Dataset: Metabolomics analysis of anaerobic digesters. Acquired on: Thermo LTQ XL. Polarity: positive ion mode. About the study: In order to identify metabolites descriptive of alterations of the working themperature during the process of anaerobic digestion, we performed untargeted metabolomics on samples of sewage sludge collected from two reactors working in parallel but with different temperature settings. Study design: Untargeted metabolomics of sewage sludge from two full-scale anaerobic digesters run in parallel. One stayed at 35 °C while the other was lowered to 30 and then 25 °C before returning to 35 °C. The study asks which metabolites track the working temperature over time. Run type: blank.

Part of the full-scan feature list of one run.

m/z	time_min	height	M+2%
77.071	24.20	8.0e3	-
263.178	24.20	5.8e3	-
118.086	24.21	1.2e5	-
146.099	24.21	6.7e3	-
165.109	24.23	1.5e5	-
164.107	24.23	4.4e4	-
164.079	24.23	7.0e3	-
195.122	24.24	1.1e4	-
212.086	24.26	8.1e3	-
139.914	24.26	7.8e3	-
424.363	24.27	5.7e3	-
326.067	24.30	1.3e4	-
124.094	24.30	1.2e4	-
164.119	24.30	1.1e4	-
286.107	24.30	9.7e3	-
275.277	24.30	7.0e3	-
496.420	24.30	6.0e3	-
242.087	24.30	5.9e3	-
60.044	24.33	3.7e5	-
117.113	24.33	1.4e5	-
382.028	24.33	6.9e3	-
69.044	24.33	6.1e3	-
100.112	24.33	5.5e3	-
611.356	24.33	5.2e3	-
263.178	24.36	6.3e3	-
326.068	24.38	1.1e4	-
131.081	24.38	6.6e3	-
380.337	24.38	6.0e3	-
81.988	24.39	1.9e4	-
146.093	24.39	1.1e4	-
167.110	24.39	5.3e3	-
118.086	24.41	1.2e5	-
80.993	24.41	6.3e3	-
224.128	24.42	6.3e3	-
158.996	24.42	5.7e3	-
165.109	24.44	1.1e5	-
79.989	24.47	3.9e5	-
81.044	24.50	1.1e4	-
131.162	24.50	5.3e3	-
60.044	24.52	3.3e5	-
